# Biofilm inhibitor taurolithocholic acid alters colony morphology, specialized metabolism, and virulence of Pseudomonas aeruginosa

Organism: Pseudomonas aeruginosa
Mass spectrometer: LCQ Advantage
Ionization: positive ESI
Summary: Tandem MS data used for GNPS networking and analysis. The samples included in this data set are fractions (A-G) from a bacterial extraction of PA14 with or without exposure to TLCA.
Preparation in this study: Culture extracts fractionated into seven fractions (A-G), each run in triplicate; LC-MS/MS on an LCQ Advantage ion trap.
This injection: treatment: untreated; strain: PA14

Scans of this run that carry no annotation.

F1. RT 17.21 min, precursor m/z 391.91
{"peakList": [[278.63, 1.000], [148.85, 0.922], [260.33, 0.456], [166.66, 0.372], [112.40, 0.054], [149.81, 0.053], [279.62, 0.047]]}

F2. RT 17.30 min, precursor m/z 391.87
{"peakList": [[278.61, 1.000], [148.86, 0.875], [166.65, 0.483], [260.42, 0.354], [259.59, 0.080], [180.63, 0.042]]}

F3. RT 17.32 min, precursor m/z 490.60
{"peakList": [[378.24, 1.000], [266.70, 0.888], [378.98, 0.274], [473.54, 0.118], [490.58, 0.111], [440.16, 0.100], [405.78, 0.086], [248.72, 0.084], [410.54, 0.083], [409.72, 0.079], [269.80, 0.078], [391.45, 0.078], [396.23, 0.070], [443.02, 0.058], [471.56, 0.050], [284.57, 0.047], [349.49, 0.046]]}

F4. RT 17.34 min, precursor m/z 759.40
{"peakList": [[298.52, 1.000], [503.78, 0.656], [299.36, 0.614], [502.96, 0.410], [429.73, 0.292], [357.75, 0.245], [428.66, 0.192], [345.65, 0.151], [534.34, 0.117], [678.08, 0.112], [281.70, 0.111], [266.71, 0.095], [690.61, 0.094], [683.36, 0.091], [268.63, 0.083], [744.20, 0.080], [358.63, 0.080], [741.11, 0.078]]}

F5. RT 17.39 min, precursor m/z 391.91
{"peakList": [[148.84, 1.000], [278.63, 1.000], [260.36, 0.522], [166.59, 0.507], [112.44, 0.053], [277.83, 0.042]]}

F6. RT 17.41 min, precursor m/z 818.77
{"peakList": [[818.40, 1.000], [787.76, 0.444], [763.02, 0.270], [802.23, 0.243], [786.25, 0.200], [773.07, 0.132], [804.03, 0.120], [819.02, 0.118], [817.13, 0.072], [705.19, 0.066], [801.26, 0.062], [444.56, 0.061], [660.70, 0.051], [710.12, 0.035]]}

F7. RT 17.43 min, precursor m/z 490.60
{"peakList": [[378.71, 1.000], [266.59, 0.339], [410.32, 0.174], [433.83, 0.110], [417.46, 0.085], [476.40, 0.064], [406.99, 0.064], [326.04, 0.063], [426.47, 0.063], [395.05, 0.054], [444.62, 0.054], [350.38, 0.053], [377.76, 0.045], [248.83, 0.044]]}

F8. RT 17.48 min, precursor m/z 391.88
{"peakList": [[278.63, 1.000], [148.88, 0.865], [166.65, 0.338], [260.42, 0.336], [112.54, 0.056], [259.72, 0.051]]}

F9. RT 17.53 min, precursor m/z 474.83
{"peakList": [[334.52, 1.000], [380.24, 0.930], [352.29, 0.814], [394.24, 0.646], [474.87, 0.613], [362.76, 0.557], [366.57, 0.441], [351.48, 0.393], [348.52, 0.356], [365.85, 0.345], [316.80, 0.160], [378.75, 0.124], [333.87, 0.105], [364.99, 0.094], [379.46, 0.094], [378.14, 0.073], [393.28, 0.064], [425.47, 0.061]]}

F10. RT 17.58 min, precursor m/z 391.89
{"peakList": [[278.64, 1.000], [148.84, 0.958], [260.37, 0.417], [166.69, 0.333]]}

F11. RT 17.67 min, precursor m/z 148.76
{"peakList": [[116.55, 1.000], [148.71, 0.362], [134.35, 0.299], [130.44, 0.056], [72.45, 0.049]]}

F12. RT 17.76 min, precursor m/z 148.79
{"peakList": [[116.54, 1.000], [134.43, 0.763], [148.72, 0.704], [115.69, 0.078], [84.53, 0.048], [130.34, 0.047], [72.63, 0.047]]}

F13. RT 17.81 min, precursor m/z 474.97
{"peakList": [[352.17, 1.000], [334.49, 0.651], [474.87, 0.605], [380.03, 0.603], [394.33, 0.577], [366.26, 0.375], [362.67, 0.320], [348.63, 0.164], [378.77, 0.100], [316.80, 0.096], [380.64, 0.089], [365.16, 0.089], [377.35, 0.066], [464.93, 0.049], [351.19, 0.048], [425.70, 0.046], [350.25, 0.045], [367.25, 0.043]]}

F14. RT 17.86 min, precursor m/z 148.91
{"peakList": [[116.59, 1.000], [148.73, 0.295], [134.46, 0.200], [115.74, 0.098], [131.54, 0.046]]}

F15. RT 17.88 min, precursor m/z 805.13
{"peakList": [[412.94, 1.000], [413.94, 0.703], [805.12, 0.240], [758.22, 0.107], [724.59, 0.081], [654.20, 0.073], [740.88, 0.073], [474.81, 0.063], [803.56, 0.045], [787.05, 0.045], [678.21, 0.040]]}

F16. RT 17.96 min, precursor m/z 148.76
{"peakList": [[116.53, 1.000], [148.76, 0.469], [134.38, 0.195], [115.56, 0.058]]}

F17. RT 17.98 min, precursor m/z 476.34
{"peakList": [[395.32, 1.000], [352.28, 0.635], [353.34, 0.628], [381.46, 0.546], [363.68, 0.526], [334.54, 0.506], [416.91, 0.431], [366.55, 0.299], [367.93, 0.296], [394.28, 0.254], [335.58, 0.251], [348.35, 0.247], [362.70, 0.215], [380.27, 0.213], [317.67, 0.205], [336.58, 0.190], [374.65, 0.162], [365.67, 0.122]]}

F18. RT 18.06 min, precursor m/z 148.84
{"peakList": [[116.47, 1.000], [134.38, 0.622], [148.79, 0.543], [117.70, 0.060]]}

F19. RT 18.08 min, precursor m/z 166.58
{"peakList": [[148.62, 1.000], [119.72, 0.984], [134.70, 0.652], [166.81, 0.587], [152.41, 0.437], [130.76, 0.173], [133.71, 0.163], [161.51, 0.157], [120.71, 0.139], [138.75, 0.135], [118.54, 0.125], [80.63, 0.110], [104.95, 0.098], [149.31, 0.098], [163.09, 0.087], [151.45, 0.049]]}

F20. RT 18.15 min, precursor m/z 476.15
{"peakList": [[475.93, 1.000], [381.08, 0.988], [352.98, 0.739], [379.85, 0.442], [395.41, 0.433], [394.40, 0.417], [362.75, 0.398], [335.32, 0.380], [351.73, 0.361], [366.33, 0.350], [363.73, 0.254], [334.53, 0.251], [349.87, 0.217], [367.33, 0.205], [370.17, 0.145], [426.22, 0.124], [348.46, 0.116], [474.19, 0.112]]}

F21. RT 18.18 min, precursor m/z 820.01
{"peakList": [[510.31, 1.000], [783.72, 0.968], [412.62, 0.515], [393.10, 0.450], [820.13, 0.424], [616.17, 0.417], [798.61, 0.362], [591.20, 0.359], [797.37, 0.241], [799.74, 0.227], [429.92, 0.148], [511.47, 0.142], [774.19, 0.141], [730.34, 0.126], [605.11, 0.115], [673.23, 0.101], [714.91, 0.100], [787.41, 0.075]]}

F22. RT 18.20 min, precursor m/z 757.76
{"peakList": [[298.52, 1.000], [502.52, 0.512], [428.79, 0.452], [425.52, 0.354], [280.86, 0.346], [754.59, 0.235], [676.99, 0.219], [266.75, 0.209], [386.28, 0.200], [358.12, 0.154], [667.19, 0.153], [566.36, 0.150], [519.51, 0.144], [757.96, 0.126], [415.01, 0.124], [354.90, 0.124], [559.75, 0.102], [441.86, 0.095]]}

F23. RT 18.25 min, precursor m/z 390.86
{"peakList": [[148.86, 1.000], [278.63, 0.684], [166.64, 0.585], [260.36, 0.202], [180.55, 0.043]]}

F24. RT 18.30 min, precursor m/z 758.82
{"peakList": [[502.75, 1.000], [298.50, 0.867], [428.65, 0.606], [280.81, 0.323], [312.47, 0.218], [358.48, 0.216], [740.55, 0.157], [266.63, 0.139], [282.49, 0.127], [297.88, 0.091], [676.78, 0.068], [372.35, 0.065], [503.67, 0.062], [414.75, 0.060], [373.24, 0.059], [356.06, 0.058], [758.99, 0.044], [640.90, 0.042]]}

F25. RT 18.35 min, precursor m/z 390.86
{"peakList": [[148.86, 1.000], [278.64, 0.717], [166.62, 0.553], [260.48, 0.159], [112.53, 0.054], [180.60, 0.043]]}

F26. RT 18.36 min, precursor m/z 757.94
{"peakList": [[298.41, 1.000], [502.66, 0.594], [358.34, 0.407], [428.53, 0.205], [312.48, 0.205], [280.86, 0.198], [316.37, 0.145], [266.72, 0.136], [324.84, 0.126], [414.74, 0.106], [297.12, 0.103], [354.74, 0.080], [284.60, 0.078], [669.66, 0.077], [344.50, 0.073], [700.94, 0.064], [712.13, 0.055], [587.86, 0.050]]}

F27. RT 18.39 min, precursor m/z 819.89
{"peakList": [[819.76, 1.000], [802.92, 0.658], [773.27, 0.505], [666.49, 0.419], [341.82, 0.289], [520.15, 0.236], [563.69, 0.229], [737.79, 0.211], [736.82, 0.159], [506.78, 0.150], [791.39, 0.143], [644.95, 0.127], [503.03, 0.111], [746.19, 0.111], [624.61, 0.103], [684.94, 0.094], [720.70, 0.036]]}

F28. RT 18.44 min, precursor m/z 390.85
{"peakList": [[148.85, 1.000], [278.62, 0.846], [166.66, 0.532], [260.34, 0.238], [180.45, 0.044]]}

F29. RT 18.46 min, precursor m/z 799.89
{"peakList": [[800.02, 1.000], [687.36, 0.856], [409.64, 0.634], [744.17, 0.467], [620.42, 0.440], [753.81, 0.352], [331.44, 0.249], [767.72, 0.088]]}

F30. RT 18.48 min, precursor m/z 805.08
{"peakList": [[413.96, 1.000], [412.91, 0.929], [796.73, 0.155], [608.58, 0.123], [710.92, 0.111], [658.27, 0.067], [595.24, 0.058], [641.40, 0.043], [547.84, 0.041]]}

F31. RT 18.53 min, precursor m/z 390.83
{"peakList": [[148.87, 1.000], [278.58, 0.661], [166.65, 0.510], [260.41, 0.145]]}

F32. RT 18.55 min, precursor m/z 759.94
{"peakList": [[298.48, 1.000], [299.46, 0.601], [429.77, 0.586], [502.87, 0.519], [428.68, 0.477], [503.70, 0.439], [281.96, 0.375], [280.90, 0.213], [283.06, 0.194], [297.62, 0.170], [504.62, 0.148], [358.53, 0.144], [312.62, 0.127], [501.93, 0.118], [266.70, 0.114], [414.78, 0.086], [300.65, 0.082], [460.37, 0.081]]}

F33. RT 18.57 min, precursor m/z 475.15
{"peakList": [[474.85, 1.000], [380.10, 0.815], [352.38, 0.607], [366.40, 0.598], [362.68, 0.516], [334.60, 0.485], [394.06, 0.382], [394.67, 0.237], [348.63, 0.202], [316.84, 0.167], [378.95, 0.144], [351.77, 0.130], [365.21, 0.108], [351.16, 0.097], [349.61, 0.085], [370.27, 0.081], [391.83, 0.075], [377.52, 0.070]]}

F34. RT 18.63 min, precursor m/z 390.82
{"peakList": [[148.87, 1.000], [278.61, 0.636], [166.63, 0.496], [260.32, 0.215], [277.85, 0.062]]}

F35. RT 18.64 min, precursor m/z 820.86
{"peakList": [[456.92, 1.000], [773.81, 0.864], [444.98, 0.826], [590.45, 0.788], [774.66, 0.619], [806.64, 0.537], [326.32, 0.535], [772.91, 0.443], [797.11, 0.419], [504.55, 0.413], [431.01, 0.407], [490.45, 0.378], [596.95, 0.332], [803.14, 0.326], [625.00, 0.304], [821.09, 0.268], [697.09, 0.259], [382.91, 0.238]]}

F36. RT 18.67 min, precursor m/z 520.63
{"peakList": [[520.33, 1.000], [474.58, 0.892], [502.24, 0.765], [503.21, 0.569], [312.08, 0.554], [456.43, 0.426], [461.55, 0.373], [228.99, 0.336], [398.34, 0.331], [466.84, 0.320], [459.92, 0.224], [414.22, 0.212], [457.48, 0.207], [503.93, 0.201], [280.41, 0.182], [220.90, 0.180], [498.05, 0.176], [310.71, 0.170]]}

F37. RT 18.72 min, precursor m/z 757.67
{"peakList": [[298.29, 1.000], [502.65, 0.587], [757.28, 0.341], [358.28, 0.328], [608.15, 0.222], [428.67, 0.220], [562.08, 0.190], [280.95, 0.171], [749.26, 0.165], [520.53, 0.127], [297.37, 0.109], [414.57, 0.106], [446.39, 0.104], [575.69, 0.101], [542.74, 0.097], [740.26, 0.096], [372.24, 0.086], [354.50, 0.073]]}

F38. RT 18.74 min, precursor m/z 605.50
{"peakList": [[549.20, 1.000], [493.23, 0.352], [425.54, 0.223], [594.95, 0.119], [369.88, 0.076], [313.60, 0.044]]}

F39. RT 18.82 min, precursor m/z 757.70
{"peakList": [[298.54, 1.000], [428.81, 0.479], [502.71, 0.391], [344.23, 0.201], [385.02, 0.187], [576.38, 0.157], [280.76, 0.128], [266.67, 0.125], [728.94, 0.118], [297.69, 0.114], [414.77, 0.112], [312.68, 0.097], [358.54, 0.082], [676.22, 0.068], [645.03, 0.050], [730.05, 0.048], [647.70, 0.045], [412.71, 0.044]]}

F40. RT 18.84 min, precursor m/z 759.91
{"peakList": [[298.56, 1.000], [503.72, 0.828], [502.71, 0.526], [429.73, 0.410], [428.72, 0.357], [299.57, 0.347], [280.92, 0.346], [504.73, 0.328], [359.43, 0.240], [312.40, 0.202], [358.47, 0.186], [297.60, 0.145], [354.75, 0.131], [759.95, 0.117], [313.76, 0.098], [283.54, 0.094], [265.04, 0.088], [356.91, 0.086]]}

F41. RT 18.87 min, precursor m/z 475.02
{"peakList": [[474.84, 1.000], [352.08, 0.852], [380.31, 0.657], [362.77, 0.529], [334.47, 0.512], [394.53, 0.431], [366.00, 0.361], [379.33, 0.253], [348.38, 0.221], [352.73, 0.184], [393.84, 0.182], [316.79, 0.103], [350.20, 0.099], [351.01, 0.095], [364.65, 0.095], [366.74, 0.049], [362.11, 0.047], [349.24, 0.042]]}

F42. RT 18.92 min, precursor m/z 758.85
{"peakList": [[502.58, 1.000], [298.50, 0.769], [428.66, 0.471], [358.48, 0.208], [280.83, 0.194], [503.64, 0.112], [312.39, 0.100], [758.95, 0.083], [354.82, 0.081], [266.74, 0.076], [414.68, 0.071], [252.73, 0.055], [297.79, 0.051], [299.43, 0.050], [534.41, 0.046]]}

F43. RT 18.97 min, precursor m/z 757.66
{"peakList": [[298.49, 1.000], [502.61, 0.410], [428.71, 0.404], [358.35, 0.306], [281.04, 0.211], [297.38, 0.199], [354.66, 0.190], [325.12, 0.178], [596.02, 0.159], [312.73, 0.106], [341.89, 0.073], [382.72, 0.065], [720.98, 0.056], [284.66, 0.045], [645.21, 0.041], [265.39, 0.040]]}

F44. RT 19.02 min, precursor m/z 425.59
{"peakList": [[407.91, 1.000], [380.06, 0.968], [407.23, 0.954], [378.56, 0.877], [313.85, 0.775], [226.86, 0.362]]}

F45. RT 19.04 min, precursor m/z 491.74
{"peakList": [[378.74, 1.000], [266.53, 0.404], [352.55, 0.391], [379.66, 0.385], [410.41, 0.265], [411.31, 0.262], [492.11, 0.253], [397.02, 0.239], [429.11, 0.193], [369.32, 0.164], [267.75, 0.130], [366.10, 0.128], [442.56, 0.123], [395.77, 0.121], [448.70, 0.114], [364.76, 0.093], [263.49, 0.088], [361.48, 0.087]]}

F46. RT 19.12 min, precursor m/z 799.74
{"peakList": [[799.51, 1.000], [734.76, 0.435], [671.17, 0.398], [789.30, 0.311], [739.49, 0.247], [679.83, 0.223], [698.96, 0.132], [652.02, 0.128], [781.37, 0.075], [308.80, 0.068], [654.69, 0.053]]}

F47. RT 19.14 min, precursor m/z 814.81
{"peakList": [[814.69, 1.000], [688.29, 0.422], [777.21, 0.336], [750.88, 0.325], [590.86, 0.311], [813.23, 0.202], [673.81, 0.197], [677.23, 0.189], [785.79, 0.159], [743.07, 0.157], [634.05, 0.148], [641.99, 0.137], [519.03, 0.125], [557.64, 0.107], [708.89, 0.101], [424.12, 0.086], [797.95, 0.070], [764.43, 0.046]]}

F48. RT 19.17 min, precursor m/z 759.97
{"peakList": [[503.66, 1.000], [298.41, 0.941], [299.41, 0.506], [429.73, 0.431], [502.66, 0.411], [504.73, 0.366], [428.73, 0.313], [280.87, 0.266], [430.71, 0.158], [354.81, 0.157], [312.33, 0.156], [300.58, 0.149], [313.38, 0.131], [281.92, 0.110], [358.02, 0.094], [283.67, 0.094], [266.81, 0.093], [358.72, 0.089]]}

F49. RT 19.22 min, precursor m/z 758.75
{"peakList": [[298.39, 1.000], [502.66, 0.748], [428.72, 0.377], [280.84, 0.207], [358.36, 0.184], [414.86, 0.104], [312.48, 0.086], [296.63, 0.068], [354.81, 0.063], [740.60, 0.053]]}

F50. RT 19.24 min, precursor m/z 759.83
{"peakList": [[503.64, 1.000], [298.49, 0.992], [502.68, 0.613], [428.94, 0.357], [299.50, 0.336], [429.80, 0.294], [358.56, 0.243], [312.53, 0.229], [359.53, 0.184], [282.32, 0.174], [313.47, 0.137], [267.78, 0.129], [280.77, 0.108], [300.54, 0.101], [297.62, 0.096], [345.21, 0.089], [357.71, 0.077], [340.74, 0.070]]}

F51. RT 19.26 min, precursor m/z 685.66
{"peakList": [[428.67, 1.000], [429.64, 0.935], [358.32, 0.373], [359.95, 0.250], [356.12, 0.192], [604.29, 0.158], [430.61, 0.156], [352.35, 0.153], [459.45, 0.137], [354.64, 0.134], [341.61, 0.125], [653.04, 0.122], [444.43, 0.106], [325.98, 0.102], [386.03, 0.092], [373.74, 0.089], [286.83, 0.075], [445.81, 0.068]]}

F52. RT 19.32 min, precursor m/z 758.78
{"peakList": [[502.69, 1.000], [298.46, 0.960], [428.76, 0.620], [280.79, 0.297], [312.59, 0.180], [358.39, 0.149], [354.63, 0.108], [414.57, 0.080], [296.75, 0.079], [269.04, 0.071], [281.78, 0.068], [355.91, 0.056], [372.23, 0.051], [284.70, 0.051], [460.33, 0.049], [740.72, 0.046], [503.57, 0.044], [266.65, 0.041]]}

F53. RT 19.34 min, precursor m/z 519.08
{"peakList": [[502.74, 1.000], [298.40, 0.879], [518.82, 0.504], [370.82, 0.472], [280.84, 0.440], [414.13, 0.431], [486.88, 0.426], [413.06, 0.379], [490.59, 0.308], [473.08, 0.304], [353.01, 0.280], [509.34, 0.271], [493.68, 0.269], [378.89, 0.248], [423.45, 0.201], [488.37, 0.196], [297.27, 0.173], [498.96, 0.165]]}

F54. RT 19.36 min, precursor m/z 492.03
{"peakList": [[378.64, 1.000], [266.50, 0.779], [379.61, 0.579], [413.31, 0.473], [397.21, 0.366], [411.18, 0.326], [352.32, 0.261], [304.48, 0.236], [410.18, 0.214], [396.54, 0.194], [448.69, 0.191], [418.33, 0.175], [483.48, 0.160], [298.81, 0.158], [409.26, 0.147], [377.73, 0.144], [492.06, 0.144], [351.66, 0.130]]}

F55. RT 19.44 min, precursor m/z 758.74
{"peakList": [[502.66, 1.000], [298.48, 0.827], [428.73, 0.502], [280.96, 0.289], [358.38, 0.238], [312.52, 0.216], [266.83, 0.114], [503.67, 0.111], [297.76, 0.107], [740.48, 0.061], [354.69, 0.060], [460.44, 0.054], [313.48, 0.054], [720.02, 0.047], [281.81, 0.046], [299.48, 0.045]]}

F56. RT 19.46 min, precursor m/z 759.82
{"peakList": [[503.70, 1.000], [298.43, 0.815], [299.45, 0.654], [502.71, 0.590], [429.76, 0.441], [428.77, 0.435], [358.45, 0.242], [359.34, 0.215], [280.84, 0.193], [312.43, 0.185], [282.11, 0.184], [300.58, 0.115], [313.27, 0.115], [504.59, 0.093], [445.90, 0.074], [372.05, 0.072], [344.68, 0.067], [373.50, 0.063]]}

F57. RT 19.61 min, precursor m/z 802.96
{"peakList": [[803.18, 1.000], [622.95, 0.992], [478.88, 0.923], [751.35, 0.641], [657.35, 0.528], [687.56, 0.307], [666.96, 0.296], [593.13, 0.237], [584.96, 0.207], [780.13, 0.103]]}

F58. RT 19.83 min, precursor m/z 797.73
{"peakList": [[739.36, 1.000], [603.31, 0.840], [503.28, 0.550], [536.76, 0.450], [716.77, 0.305], [573.63, 0.197], [780.97, 0.190], [642.21, 0.091]]}

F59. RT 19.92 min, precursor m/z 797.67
{"peakList": [[694.90, 1.000], [664.16, 0.987], [424.60, 0.505], [707.19, 0.290], [623.25, 0.277], [686.04, 0.217], [659.43, 0.216], [770.13, 0.209], [685.32, 0.188], [534.58, 0.165], [758.72, 0.076]]}

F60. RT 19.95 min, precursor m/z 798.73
{"peakList": [[797.16, 1.000], [641.94, 0.787], [781.04, 0.654], [611.80, 0.609], [788.93, 0.502], [577.03, 0.495], [766.18, 0.483], [338.76, 0.472], [747.57, 0.442], [482.99, 0.324], [780.04, 0.305], [408.62, 0.300], [510.95, 0.288], [621.19, 0.172], [755.44, 0.145]]}

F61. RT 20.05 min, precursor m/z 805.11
{"peakList": [[413.99, 1.000], [413.03, 0.891], [805.14, 0.194], [593.68, 0.134], [552.56, 0.104], [370.36, 0.098], [759.09, 0.075], [740.71, 0.056], [546.84, 0.048], [505.89, 0.046], [434.73, 0.041]]}

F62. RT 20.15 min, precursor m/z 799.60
{"peakList": [[743.03, 1.000], [603.77, 0.304], [698.57, 0.226], [783.67, 0.184], [339.91, 0.169], [393.26, 0.164], [561.55, 0.064]]}

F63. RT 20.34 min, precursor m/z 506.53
{"peakList": [[461.06, 1.000], [393.82, 0.681], [449.93, 0.541], [254.16, 0.514], [488.24, 0.423], [428.73, 0.276], [506.80, 0.261], [409.49, 0.251], [417.40, 0.245], [478.81, 0.223], [273.57, 0.221], [490.35, 0.216], [395.66, 0.208], [349.21, 0.191], [299.70, 0.149], [319.88, 0.148], [314.57, 0.143], [302.39, 0.132]]}

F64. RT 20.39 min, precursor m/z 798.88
{"peakList": [[602.50, 1.000], [769.39, 0.846], [639.78, 0.482], [720.89, 0.312], [366.45, 0.282], [753.57, 0.254], [668.60, 0.226], [709.09, 0.221], [724.22, 0.220], [685.25, 0.168], [713.05, 0.156], [706.36, 0.095], [440.94, 0.078]]}

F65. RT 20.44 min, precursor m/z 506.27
{"peakList": [[448.24, 1.000], [478.19, 0.651], [475.00, 0.521], [319.04, 0.492], [310.43, 0.478], [450.09, 0.431], [496.14, 0.431], [367.72, 0.308], [404.19, 0.279], [326.22, 0.245], [370.12, 0.234], [256.41, 0.199], [394.97, 0.191], [460.65, 0.157], [462.55, 0.155], [479.43, 0.146], [348.51, 0.108], [300.18, 0.094]]}

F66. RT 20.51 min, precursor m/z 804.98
{"peakList": [[413.07, 1.000], [414.03, 0.883], [754.75, 0.089], [412.38, 0.075], [638.91, 0.056]]}

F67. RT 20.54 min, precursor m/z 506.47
{"peakList": [[400.52, 1.000], [393.98, 0.824], [419.22, 0.726], [282.96, 0.670], [410.56, 0.528], [478.96, 0.491], [446.16, 0.474], [382.68, 0.432], [350.49, 0.364], [488.88, 0.322], [465.07, 0.309], [477.08, 0.296], [490.77, 0.243], [461.01, 0.242], [360.04, 0.242], [390.90, 0.223], [298.58, 0.210], [282.22, 0.175]]}

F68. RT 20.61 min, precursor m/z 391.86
{"peakList": [[278.67, 1.000], [148.87, 0.908], [166.62, 0.442], [260.45, 0.294], [259.79, 0.105], [277.99, 0.070], [112.44, 0.044], [180.53, 0.043]]}

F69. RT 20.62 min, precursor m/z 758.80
{"peakList": [[298.48, 1.000], [502.60, 0.784], [428.74, 0.428], [280.87, 0.255], [358.44, 0.218], [312.51, 0.169], [354.74, 0.111], [297.76, 0.106], [282.32, 0.078], [740.44, 0.063], [503.72, 0.062], [266.79, 0.045], [414.66, 0.045], [299.58, 0.042], [429.63, 0.041]]}

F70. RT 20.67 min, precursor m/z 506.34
{"peakList": [[442.07, 1.000], [426.43, 0.875], [266.79, 0.802], [310.77, 0.630], [394.88, 0.578], [432.61, 0.570], [444.99, 0.511], [506.04, 0.467], [483.58, 0.395], [409.81, 0.372], [394.10, 0.362], [380.53, 0.360], [390.47, 0.348], [350.08, 0.345], [465.53, 0.286], [446.30, 0.247], [489.19, 0.233], [298.22, 0.172]]}

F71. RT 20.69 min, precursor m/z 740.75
{"peakList": [[628.06, 1.000], [717.75, 0.768], [645.55, 0.760], [631.67, 0.665], [559.16, 0.615], [624.29, 0.558], [642.48, 0.446], [382.66, 0.376], [459.21, 0.352], [670.82, 0.261], [722.97, 0.237], [514.94, 0.225], [655.82, 0.211], [412.80, 0.196], [574.46, 0.190], [414.13, 0.184], [659.81, 0.170], [715.33, 0.165]]}

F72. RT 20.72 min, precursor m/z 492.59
{"peakList": [[380.59, 1.000], [379.63, 0.949], [411.35, 0.881], [465.79, 0.813], [395.10, 0.678], [298.62, 0.584], [412.26, 0.571], [266.65, 0.524], [398.26, 0.497], [382.51, 0.472], [352.03, 0.452], [483.27, 0.348], [429.19, 0.328], [468.23, 0.318], [418.83, 0.307], [396.98, 0.295], [481.83, 0.279], [490.99, 0.275]]}

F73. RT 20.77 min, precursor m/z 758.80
{"peakList": [[502.66, 1.000], [298.41, 0.662], [428.75, 0.462], [280.85, 0.247], [358.27, 0.171], [312.50, 0.117], [299.50, 0.089], [534.34, 0.078], [503.59, 0.075], [429.74, 0.055], [372.59, 0.053], [313.52, 0.048], [354.67, 0.048], [460.46, 0.047], [359.44, 0.041], [284.50, 0.041]]}

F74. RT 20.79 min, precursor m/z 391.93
{"peakList": [[278.67, 1.000], [148.87, 0.973], [166.62, 0.494], [260.35, 0.457], [112.50, 0.068], [149.94, 0.060], [259.20, 0.054]]}
